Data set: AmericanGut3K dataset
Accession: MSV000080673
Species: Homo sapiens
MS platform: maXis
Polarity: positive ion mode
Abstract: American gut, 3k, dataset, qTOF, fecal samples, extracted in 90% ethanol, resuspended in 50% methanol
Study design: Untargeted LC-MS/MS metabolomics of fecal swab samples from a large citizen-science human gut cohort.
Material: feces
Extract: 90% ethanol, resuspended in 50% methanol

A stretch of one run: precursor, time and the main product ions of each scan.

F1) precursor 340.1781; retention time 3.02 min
DOMINANT (over 50%): 340.178. MINOR (up to 15%): 338.174; 338.669; 133.086; 337.674; 89.058; 177.111; 144.074; 329.690; 330.184; 134.088; 265.119; 330.692; 166.092.

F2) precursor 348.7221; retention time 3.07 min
DOMINANT (over 50%): 89.059; 133.085; 177.110. INTERMEDIATE (15 to 50%): 155.098; 221.138; 199.124; 340.209; 166.088. MINOR (up to 15%): 144.075; 102.067; 124.080; 80.054; 265.165; 347.169.

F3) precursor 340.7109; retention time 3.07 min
DOMINANT (over 50%): 89.059; 133.084. INTERMEDIATE (15 to 50%): 177.111; 155.098; 102.067; 124.079; 80.054. MINOR (up to 15%): 146.093; 221.138; 87.042; 111.073; 134.089; 199.124; 178.113.

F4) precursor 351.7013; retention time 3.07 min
DOMINANT (over 50%): 89.058; 133.085; 166.089; 144.075. INTERMEDIATE (15 to 50%): 188.102; 177.110; 210.114. MINOR (up to 15%): 221.136; 90.062; 122.062; 87.043; 232.130; 131.071; 178.113.

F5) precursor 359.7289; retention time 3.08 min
DOMINANT (over 50%): 89.059; 166.088; 133.085. INTERMEDIATE (15 to 50%): 351.200; 188.104; 144.076; 210.115; 177.112; 337.168. MINOR (up to 15%): 351.699; 233.069; 218.099; 232.123; 155.099.

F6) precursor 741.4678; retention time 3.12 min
DOMINANT (over 50%): 741.467; 133.085; 89.059; 723.437. INTERMEDIATE (15 to 50%): 177.110; 724.439. MINOR (up to 15%): 87.043; 134.089; 725.440; 221.135; 131.068; 175.098; 265.159; 309.185.

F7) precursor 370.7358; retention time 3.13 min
DOMINANT (over 50%): 89.059; 133.084; 177.111. INTERMEDIATE (15 to 50%): 221.138; 199.125; 155.097; 102.066. MINOR (up to 15%): 362.222; 166.090; 80.054; 124.080; 243.149; 265.160; 146.092.

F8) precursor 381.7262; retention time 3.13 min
DOMINANT (over 50%): 89.059; 133.084. INTERMEDIATE (15 to 50%): 166.090; 373.215; 188.103; 144.075; 177.110; 254.141. MINOR (up to 15%): 232.128; 210.116; 221.137; 373.717; 359.181; 362.725.

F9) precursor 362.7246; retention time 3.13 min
DOMINANT (over 50%): 133.085; 89.058. INTERMEDIATE (15 to 50%): 177.111; 155.098; 124.079; 102.067; 80.053. MINOR (up to 15%): 146.093; 221.137; 87.043; 199.125; 90.063; 168.106; 265.163.

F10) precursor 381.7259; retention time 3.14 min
DOMINANT (over 50%): 89.058; 133.085; 177.111; 373.214. INTERMEDIATE (15 to 50%): 166.089; 144.076; 188.101; 210.114; 232.127; 373.717. MINOR (up to 15%): 221.137; 251.081; 359.182; 362.227.

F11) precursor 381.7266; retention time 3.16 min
DOMINANT (over 50%): 89.058; 133.085. INTERMEDIATE (15 to 50%): 373.213; 166.089; 144.077; 177.110; 188.102; 210.114; 362.722. MINOR (up to 15%): 373.716; 362.225; 232.125; 221.136; 254.138.

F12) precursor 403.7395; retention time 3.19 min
DOMINANT (over 50%): 89.058; 133.085. INTERMEDIATE (15 to 50%): 188.102; 177.111; 395.228; 166.089; 144.076; 232.129; 210.114; 384.236; 395.727; 221.137. MINOR (up to 15%): 199.124; 384.736.

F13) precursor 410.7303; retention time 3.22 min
DOMINANT (over 50%): 89.058; 402.218; 133.085. INTERMEDIATE (15 to 50%): 188.099; 147.063; 254.139; 409.146; 195.093; 177.107; 103.039; 166.096; 232.133; 173.079; 210.111.

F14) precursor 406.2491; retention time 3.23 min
DOMINANT (over 50%): 89.058; 133.085; 177.111. INTERMEDIATE (15 to 50%): 155.098; 102.067; 124.081; 199.125; 221.136. MINOR (up to 15%): 87.043; 80.053; 111.073; 146.093; 265.162; 135.097.

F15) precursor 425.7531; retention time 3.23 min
DOMINANT (over 50%): 89.059; 133.084; 177.111. INTERMEDIATE (15 to 50%): 417.242; 166.088; 188.102; 210.116; 144.077; 232.129; 406.249; 406.751; 417.741. MINOR (up to 15%): 254.141; 221.138.

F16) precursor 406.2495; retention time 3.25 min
DOMINANT (over 50%): 89.059; 133.085. INTERMEDIATE (15 to 50%): 177.110; 155.098; 80.054; 124.080. MINOR (up to 15%): 199.124; 102.066; 221.137; 87.042; 146.093; 175.094; 131.068; 134.088.

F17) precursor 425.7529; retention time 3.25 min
DOMINANT (over 50%): 89.058; 133.084; 166.089. INTERMEDIATE (15 to 50%): 417.240; 188.100; 177.111; 210.115; 144.077; 221.137; 406.250; 254.142; 417.738; 232.129. MINOR (up to 15%): 406.751.

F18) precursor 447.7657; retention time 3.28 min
DOMINANT (over 50%): 89.059; 133.084. INTERMEDIATE (15 to 50%): 439.257; 177.111; 188.102; 166.089; 210.115; 232.130; 428.258; 439.754; 221.136. MINOR (up to 15%): 144.077; 265.163; 276.152.

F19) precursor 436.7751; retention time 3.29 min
DOMINANT (over 50%): 89.058; 133.085; 177.111. INTERMEDIATE (15 to 50%): 221.138; 199.125; 155.098; 188.101. MINOR (up to 15%): 265.163; 166.089; 243.150; 428.266; 144.077; 87.043; 146.094.

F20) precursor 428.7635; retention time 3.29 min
DOMINANT (over 50%): 89.058; 133.084; 177.110. INTERMEDIATE (15 to 50%): 155.097; 80.054; 221.138; 199.125; 265.162. MINOR (up to 15%): 102.067; 124.078; 243.151; 146.094; 131.069; 210.118.

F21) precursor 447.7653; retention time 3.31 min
DOMINANT (over 50%): 89.059; 133.085; 177.111. INTERMEDIATE (15 to 50%): 144.077; 439.253; 166.089; 188.101; 221.136; 210.114; 428.261; 199.123; 254.143; 439.757; 276.159.

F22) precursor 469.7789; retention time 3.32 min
DOMINANT (over 50%): 133.085; 89.058; 461.266. INTERMEDIATE (15 to 50%): 177.111; 461.772; 166.089; 188.103; 221.136; 232.127; 458.789; 210.115; 199.122; 144.075; 450.274.

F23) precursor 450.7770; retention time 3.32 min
DOMINANT (over 50%): 133.085; 89.058; 177.111. INTERMEDIATE (15 to 50%): 155.098; 146.095; 102.067. MINOR (up to 15%): 221.136; 80.054; 87.043; 124.078; 199.122; 168.107; 243.154; 90.061.

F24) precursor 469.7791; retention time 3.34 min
DOMINANT (over 50%): 133.085; 89.059; 461.268; 177.111. INTERMEDIATE (15 to 50%): 450.275; 188.102; 232.126; 210.115; 166.088; 461.770; 254.139; 221.138; 458.790. MINOR (up to 15%): 144.076.

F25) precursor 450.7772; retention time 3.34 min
DOMINANT (over 50%): 89.058; 133.085; 177.110. INTERMEDIATE (15 to 50%): 221.136; 124.079; 155.098; 199.125. MINOR (up to 15%): 102.067; 87.042; 146.093; 243.152; 175.094; 117.091; 178.115.

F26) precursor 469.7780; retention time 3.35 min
DOMINANT (over 50%): 133.084; 89.059. INTERMEDIATE (15 to 50%): 461.267; 177.110; 221.137; 188.102; 155.100; 254.142; 210.117; 461.764. MINOR (up to 15%): 232.125; 166.090; 102.066; 199.123.

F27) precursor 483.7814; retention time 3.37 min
DOMINANT (over 50%): 133.085; 89.059. INTERMEDIATE (15 to 50%): 177.111; 188.101; 221.137; 166.090. MINOR (up to 15%): 199.126; 210.118; 144.076; 265.163; 254.143; 232.129; 155.100; 472.281.

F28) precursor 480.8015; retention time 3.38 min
DOMINANT (over 50%): 133.084; 89.059. INTERMEDIATE (15 to 50%): 177.112; 221.137; 188.103; 199.124; 155.098; 243.151. MINOR (up to 15%): 479.245; 166.091; 265.162; 210.116; 472.292; 87.042.

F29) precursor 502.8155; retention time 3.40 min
DOMINANT (over 50%): 89.059; 133.084; 177.111; 501.263. INTERMEDIATE (15 to 50%): 221.137; 265.165; 210.115; 155.097; 166.090. MINOR (up to 15%): 134.087; 199.126; 254.145; 232.129; 309.188.

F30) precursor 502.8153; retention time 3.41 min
DOMINANT (over 50%): 89.059; 133.084; 177.111. INTERMEDIATE (15 to 50%): 221.136; 501.262; 199.125; 166.089; 155.097. MINOR (up to 15%): 243.154; 188.102; 210.114; 494.303; 232.127; 265.165.

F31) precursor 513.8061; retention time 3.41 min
DOMINANT (over 50%): 89.058; 505.292; 133.084; 177.112. INTERMEDIATE (15 to 50%): 505.793; 513.802; 503.321; 210.116; 254.143; 232.130; 502.821; 188.102; 221.138; 166.090.

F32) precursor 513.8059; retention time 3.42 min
DOMINANT (over 50%): 89.059; 133.084; 505.293; 513.800; 505.794. INTERMEDIATE (15 to 50%): 254.142; 177.110; 502.817; 188.101; 232.128; 221.138; 144.077; 503.316; 210.113.

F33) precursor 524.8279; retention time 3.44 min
DOMINANT (over 50%): 133.084; 89.058; 177.111. INTERMEDIATE (15 to 50%): 523.274; 221.137; 199.125; 188.102; 166.088; 265.165; 210.115. MINOR (up to 15%): 243.152; 87.043; 516.318; 309.193.

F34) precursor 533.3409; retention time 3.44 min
DOMINANT (over 50%): 133.085; 89.058. INTERMEDIATE (15 to 50%): 527.307; 177.110; 524.826; 525.329; 527.808; 232.129; 254.141; 221.138; 210.116; 533.341. MINOR (up to 15%): 144.074; 516.816.

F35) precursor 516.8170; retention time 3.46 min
DOMINANT (over 50%): 133.085; 89.059. INTERMEDIATE (15 to 50%): 177.110; 199.124; 221.137; 155.096. MINOR (up to 15%): 124.079; 243.151; 146.093; 134.088; 102.067; 131.073; 80.053; 117.084.

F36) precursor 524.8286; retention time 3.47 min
DOMINANT (over 50%): 133.085; 89.058; 177.111. INTERMEDIATE (15 to 50%): 221.138; 199.125; 188.102; 155.099; 166.087; 124.080; 523.276. MINOR (up to 15%): 102.069; 516.316; 232.128; 243.152.

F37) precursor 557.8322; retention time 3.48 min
DOMINANT (over 50%): 133.085; 557.831; 549.319; 89.059; 177.111. INTERMEDIATE (15 to 50%): 546.843; 549.821; 555.356; 254.142; 547.347; 555.856; 550.318; 144.076; 188.101.

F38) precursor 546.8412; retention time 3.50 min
DOMINANT (over 50%): 133.085; 89.059; 177.111; 221.138. INTERMEDIATE (15 to 50%): 545.283; 243.145; 166.090; 188.102; 265.163. MINOR (up to 15%): 199.121; 210.116; 178.115; 538.827; 309.186.

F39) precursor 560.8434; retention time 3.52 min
DOMINANT (over 50%): 177.111; 133.085; 89.058. INTERMEDIATE (15 to 50%): 221.139; 155.098; 265.162; 199.125; 87.043; 549.318. MINOR (up to 15%): 243.149; 557.830; 558.332; 102.067; 549.832.

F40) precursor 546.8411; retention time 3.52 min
DOMINANT (over 50%): 89.059; 133.085; 177.111. INTERMEDIATE (15 to 50%): 221.135; 134.085; 199.124; 103.037; 243.147. MINOR (up to 15%): 124.078; 210.115; 545.287; 232.091; 252.159; 353.214.

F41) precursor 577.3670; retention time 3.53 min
DOMINANT (over 50%): 89.059; 133.085; 568.856; 571.333. INTERMEDIATE (15 to 50%): 177.111; 577.370; 221.139; 571.833; 210.114; 569.359; 254.140; 575.318; 265.167; 166.090.

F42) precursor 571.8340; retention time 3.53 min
DOMINANT (over 50%): 89.059; 133.084. INTERMEDIATE (15 to 50%): 177.111; 210.114. MINOR (up to 15%): 188.101; 243.149; 221.139; 166.089; 144.077; 265.165; 569.357; 276.152; 568.859; 87.043.

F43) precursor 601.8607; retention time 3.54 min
DOMINANT (over 50%): 601.857; 89.059. INTERMEDIATE (15 to 50%): 133.084; 593.346; 590.865; 177.112; 599.379; 599.888; 593.849; 591.372; 221.136; 254.144. MINOR (up to 15%): 232.128; 594.350.

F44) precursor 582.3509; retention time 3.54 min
DOMINANT (over 50%): 133.085; 89.058; 177.110. INTERMEDIATE (15 to 50%): 579.845; 580.349; 221.137; 571.336; 199.123; 155.098; 571.837; 243.148; 232.132. MINOR (up to 15%): 166.090; 572.336.

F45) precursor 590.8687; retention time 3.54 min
DOMINANT (over 50%): 133.085; 89.059. INTERMEDIATE (15 to 50%): 177.111; 221.138; 589.316; 243.149; 590.871; 166.089; 265.164; 87.042. MINOR (up to 15%): 582.359; 309.188; 188.104; 134.088.

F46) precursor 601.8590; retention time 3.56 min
DOMINANT (over 50%): 601.860; 89.059; 133.084; 177.111. INTERMEDIATE (15 to 50%): 593.344; 590.869; 599.377; 593.850; 221.137; 591.374; 599.882; 594.351; 232.130. MINOR (up to 15%): 210.114.

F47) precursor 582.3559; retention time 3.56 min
DOMINANT (over 50%): 133.085; 177.111; 89.058. INTERMEDIATE (15 to 50%): 221.139; 199.124; 124.081. MINOR (up to 15%): 87.042; 580.351; 80.054; 102.066; 155.099; 144.075; 265.165; 243.154.

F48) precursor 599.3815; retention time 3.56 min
DOMINANT (over 50%): 590.868; 89.059; 133.084; 599.379; 593.348; 221.137. INTERMEDIATE (15 to 50%): 591.374; 177.113; 593.848; 591.878; 188.101; 166.087; 265.162; 254.140.

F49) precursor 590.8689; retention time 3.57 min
DOMINANT (over 50%): 133.085; 89.059; 177.110. INTERMEDIATE (15 to 50%): 221.137; 199.124; 265.166; 188.103; 166.087; 590.872; 254.142; 589.313. MINOR (up to 15%): 131.069; 232.128; 276.156.

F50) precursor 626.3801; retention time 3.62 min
DOMINANT (over 50%): 623.031; 133.084. INTERMEDIATE (15 to 50%): 89.058; 177.112; 221.136; 615.363; 199.124; 624.033; 243.151; 265.164; 623.868; 624.378. MINOR (up to 15%): 155.097; 102.066.

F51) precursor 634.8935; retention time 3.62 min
DOMINANT (over 50%): 133.085; 89.058; 177.111. INTERMEDIATE (15 to 50%): 634.894; 221.137; 633.349; 210.114; 155.097; 243.148; 199.126; 265.162; 188.101; 87.042. MINOR (up to 15%): 80.055.

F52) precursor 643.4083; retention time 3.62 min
DOMINANT (over 50%): 643.408; 133.085; 89.059; 637.374; 177.110. INTERMEDIATE (15 to 50%): 634.894; 635.401; 635.895; 188.102. MINOR (up to 15%): 221.140; 210.114; 637.878; 265.163; 638.366.

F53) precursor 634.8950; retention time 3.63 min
DOMINANT (over 50%): 133.085; 177.110. INTERMEDIATE (15 to 50%): 89.058; 221.138; 633.343; 634.904; 265.163. MINOR (up to 15%): 87.042; 298.168; 243.149; 80.053; 188.102; 190.118; 254.147.

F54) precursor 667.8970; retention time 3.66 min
DOMINANT (over 50%): 667.898; 133.086; 89.058; 177.112. INTERMEDIATE (15 to 50%): 665.922; 665.418; 656.911; 659.884; 659.388; 657.422; 243.153; 199.128. MINOR (up to 15%): 178.115; 210.117.

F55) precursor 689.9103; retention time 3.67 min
DOMINANT (over 50%): 689.911; 133.084; 177.110; 687.439; 89.058; 687.933. INTERMEDIATE (15 to 50%): 678.924; 681.397; 679.423; 681.900; 221.137; 124.079; 155.101; 144.078.

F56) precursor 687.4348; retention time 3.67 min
DOMINANT (over 50%): 687.437; 89.058. INTERMEDIATE (15 to 50%): 678.921; 177.113; 133.085; 681.397; 679.419; 221.139; 679.929. MINOR (up to 15%): 681.905; 296.191; 252.166; 155.097; 187.116.

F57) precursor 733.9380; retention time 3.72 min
DOMINANT (over 50%): 733.941; 731.967. INTERMEDIATE (15 to 50%): 731.462; 133.085; 89.058; 177.108; 166.090; 175.095. MINOR (up to 15%): 144.077; 722.955; 725.442; 723.959; 379.041; 199.128.

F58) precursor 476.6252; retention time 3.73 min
DOMINANT (over 50%): 133.085; 89.059; 177.110. INTERMEDIATE (15 to 50%): 155.098; 124.079; 221.138; 80.054; 146.092; 102.066; 199.124. MINOR (up to 15%): 168.105; 142.094; 87.042; 254.141.

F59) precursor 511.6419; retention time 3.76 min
DOMINANT (over 50%): 215.127. INTERMEDIATE (15 to 50%): 133.085; 89.059; 177.113; 479.284; 497.297; 199.125. MINOR (up to 15%): 155.099; 221.138; 259.155; 166.089; 303.177; 216.132; 480.287.

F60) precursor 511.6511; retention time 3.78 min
DOMINANT (over 50%): 215.126; 133.084; 89.060. INTERMEDIATE (15 to 50%): 177.111; 497.298; 303.177; 221.138; 166.087; 479.284; 259.152. MINOR (up to 15%): 124.081; 197.117; 254.143; 155.097.
